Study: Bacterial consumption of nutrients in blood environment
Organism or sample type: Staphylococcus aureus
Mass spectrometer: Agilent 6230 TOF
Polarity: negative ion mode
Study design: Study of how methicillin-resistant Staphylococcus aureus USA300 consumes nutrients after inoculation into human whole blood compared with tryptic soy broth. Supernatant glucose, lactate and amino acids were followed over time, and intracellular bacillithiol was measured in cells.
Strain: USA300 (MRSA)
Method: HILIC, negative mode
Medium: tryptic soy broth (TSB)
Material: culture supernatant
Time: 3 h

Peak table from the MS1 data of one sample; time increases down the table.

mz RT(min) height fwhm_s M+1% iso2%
286.916 0.17 6.2e3 13 - -
400.940 0.60 1.0e4 11 - -
400.946 0.73 1.1e4 12 - -
226.016 0.75 5.4e4 5 - -
231.030 0.75 4.6e4 5 - -
201.021 0.75 4.5e4 6 11 -
293.047 0.75 4.4e4 4 - -
210.936 0.75 4.3e4 5 - -
377.069 0.75 4.0e4 4 - -
253.015 0.75 3.7e4 4 - -
309.042 0.75 3.3e4 5 20 15
245.010 0.75 2.2e4 4 - -
291.067 0.75 2.2e4 6 - -
277.018 0.75 2.2e4 5 - -
154.977 0.75 2.0e4 16 - -
114.932 0.75 1.8e4 7 - -
243.067 0.75 1.0e4 5 - -
1124.004 0.75 8.2e3 5 - -
1138.017 0.75 8.0e3 6 - -
385.166 0.75 7.3e3 4 - -
160.916 0.75 6.7e3 8 - -
1108.008 0.77 4.3e4 6 30 34
158.923 0.77 3.8e4 6 - -
1158.986 0.77 3.7e4 13 27 17
252.946 0.77 3.0e4 6 - -
172.990 0.77 2.9e4 6 - -
226.803 0.77 2.8e4 4 - -
212.001 0.77 1.7e4 6 - -
503.037 0.77 1.6e4 6 32 55
192.962 0.77 1.5e4 7 - -
363.037 0.77 1.4e4 6 - -
298.039 0.77 1.3e4 6 - -
383.056 0.77 1.3e4 7 - -
449.068 0.77 1.2e4 6 - -
349.025 0.77 1.1e4 6 - -
463.081 0.77 7.3e3 5 - -
184.957 0.78 4.7e4 6 - -
518.089 0.78 4.0e4 7 26 16
79.957 0.78 2.9e4 8 - -
276.894 0.78 1.9e4 3 - -
392.004 0.78 1.6e4 5 - -
349.874 0.78 1.5e4 5 - -
261.009 0.78 1.4e4 4 - -
550.115 0.78 1.4e4 7 - -
268.943 0.78 1.4e4 6 - -
270.976 0.78 1.2e4 5 - -
231.993 0.78 1.2e4 7 - -
316.735 0.78 1.2e4 4 - -
455.019 0.78 1.1e4 5 - -
387.929 0.78 1.0e4 4 - -
216.929 0.78 1.0e4 6 - -
184.910 0.78 9.7e3 6 - -
211.930 0.78 9.4e3 6 - -
284.009 0.78 8.6e3 8 - -
458.068 0.78 8.5e3 9 - -
384.059 0.78 8.2e3 5 - -
627.107 0.78 8.2e3 7 - -
365.040 0.78 7.4e3 11 - -
235.986 0.78 7.3e3 9 - -
474.062 0.78 6.9e3 10 - -
84.952 0.80 4.9e4 9 - -
637.147 0.80 3.5e4 7 33 -
290.068 0.80 1.1e4 8 - -
423.853 0.80 7.0e3 6 - -
168.971 0.80 6.2e3 5 - -
424.084 0.82 2.8e4 9 25 -
200.953 0.82 2.4e4 8 - -
270.749 0.82 2.2e4 4 - -
286.004 0.82 2.1e4 9 - -
268.750 0.82 1.7e4 4 - -
214.968 0.82 1.7e4 8 - -
300.013 0.82 1.5e4 9 - -
1003.954 0.82 9.7e3 10 - -
378.920 0.82 8.1e3 18 - -
421.935 0.82 7.6e3 6 - -
443.900 0.82 7.3e3 9 - -
289.946 0.83 3.7e4 8 - -
241.758 0.83 3.6e4 12 - -
110.965 0.83 3.4e4 9 - -
243.757 0.83 3.0e4 9 - -
153.018 0.83 2.9e4 9 - -
229.962 0.83 2.7e4 8 - -
232.976 0.83 2.4e4 6 - -
239.759 0.83 1.8e4 10 - -
255.993 0.83 1.6e4 9 - -
243.977 0.83 1.6e4 8 - -
329.012 0.83 1.6e4 10 - -
301.888 0.83 1.5e4 10 - -
303.885 0.83 1.4e4 10 - -
357.006 0.83 1.2e4 10 - -
409.976 0.83 1.2e4 14 - -
143.912 0.83 1.0e4 11 - -
284.989 0.83 9.7e3 10 - -
359.018 0.83 9.5e3 12 - -
305.678 0.83 9.1e3 10 - -
447.733 0.83 8.4e3 6 - -
373.030 0.83 8.1e3 9 - -
218.788 0.83 8.0e3 14 - -
194.910 0.83 7.7e3 8 - -
285.706 0.83 7.6e3 6 - -
665.142 0.83 7.4e3 8 - -
192.911 0.83 7.0e3 10 - -
445.896 0.83 7.0e3 9 - -
469.802 0.83 6.7e3 5 - -
198.816 0.83 6.6e3 11 - -
220.766 0.85 4.6e4 11 - -
263.067 0.85 1.9e4 9 - -
226.760 0.85 1.9e4 11 - -
387.021 0.85 1.5e4 8 - -
303.680 0.85 1.4e4 11 - -
333.973 0.85 1.3e4 6 - -
245.757 0.85 1.2e4 9 - -
301.681 0.85 1.2e4 11 - -
410.067 0.85 1.1e4 11 - -
445.733 0.85 9.3e3 8 - -
539.112 0.85 8.7e3 11 39 -
440.045 0.85 8.3e3 9 - -
442.044 0.85 7.6e3 8 - -
254.801 0.85 6.3e3 9 - -
525.131 0.87 1.7e4 14 29 -
344.011 0.87 1.3e4 12 - -
1099.838 0.87 9.0e3 9 31 75
314.997 0.87 8.2e3 9 - -
473.281 0.87 7.6e3 6 - -
1037.993 0.87 6.5e3 21 - -
287.985 0.88 2.8e4 9 - -
279.017 0.88 2.6e4 16 - -
382.038 0.88 1.1e4 12 - -
360.005 0.88 1.1e4 11 - -
430.057 0.88 7.8e3 8 - -
393.996 0.88 7.7e3 10 - -
333.024 0.88 7.3e3 9 - -
1002.923 0.88 6.8e3 12 - -
426.026 0.88 6.6e3 6 - -
999.920 0.90 3.3e4 12 - -
332.011 0.90 2.8e4 16 - -
313.002 0.90 1.1e4 12 - -
317.995 0.90 9.2e3 12 - -
398.033 0.92 2.0e4 17 30 -
257.732 0.92 1.8e4 14 - -
259.730 0.93 2.0e4 13 - -
308.909 0.93 8.1e3 7 - -
255.735 0.93 7.9e3 13 - -
264.950 0.95 1.3e4 10 - -
272.933 0.95 9.5e3 6 - -
261.728 0.95 8.6e3 13 - -
1001.918 0.97 3.4e4 13 - -
364.018 0.97 1.3e4 9 - -
225.006 0.97 1.1e4 7 - -
1000.925 0.97 7.6e3 12 - -
266.739 0.97 6.5e3 14 - -
217.778 0.98 7.2e3 10 - -
423.325 1.00 3.7e4 4 34 -
150.885 1.00 7.6e3 7 - -
207.810 1.02 4.7e4 6 - -
211.801 1.02 3.9e4 4 - -
213.784 1.02 3.5e4 10 - -
96.969 1.02 3.3e4 6 - -
215.780 1.02 2.4e4 10 - -
224.019 1.02 2.4e4 8 - -
71.014 1.02 1.6e4 6 - -
400.040 1.02 8.1e3 5 - -
402.039 1.02 7.0e3 5 - -
119.984 1.02 6.3e3 5 - -
210.075 1.03 4.7e4 5 - -
167.835 1.03 4.2e4 7 - -
181.013 1.03 4.0e4 8 - -
189.038 1.03 2.9e4 5 - -
409.023 1.03 2.8e4 4 - -
173.840 1.03 2.3e4 8 - -
194.995 1.03 2.3e4 16 - -
234.990 1.03 2.1e4 5 - -
94.924 1.03 2.0e4 12 - -
175.838 1.03 1.9e4 8 - -
140.931 1.03 1.8e4 22 - -
257.130 1.03 1.8e4 4 - -
240.997 1.03 1.6e4 9 - -
191.003 1.03 1.2e4 6 - -
212.018 1.03 1.2e4 4 - -
225.009 1.03 1.2e4 4 - -
98.966 1.03 1.1e4 5 - -
112.038 1.03 1.1e4 7 - -
170.847 1.03 9.0e3 7 - -
412.021 1.03 8.0e3 7 - -
495.302 1.03 7.7e3 7 - -
571.496 1.03 6.8e3 13 - -
210.807 1.03 6.7e3 6 - -
177.836 1.03 6.2e3 7 - -
320.197 1.05 5.2e4 4 - -
357.077 1.05 4.2e4 21 - -
293.172 1.05 3.4e4 4 - -
171.830 1.05 2.9e4 7 - -
92.927 1.05 2.8e4 13 - -
194.999 1.05 2.2e4 10 - -
149.023 1.05 1.3e4 4 - -
332.150 1.05 1.3e4 4 - -
290.174 1.05 1.3e4 4 - -
427.054 1.05 8.3e3 4 - -
162.837 1.05 7.4e3 7 - -
137.023 1.07 3.8e4 4 - -
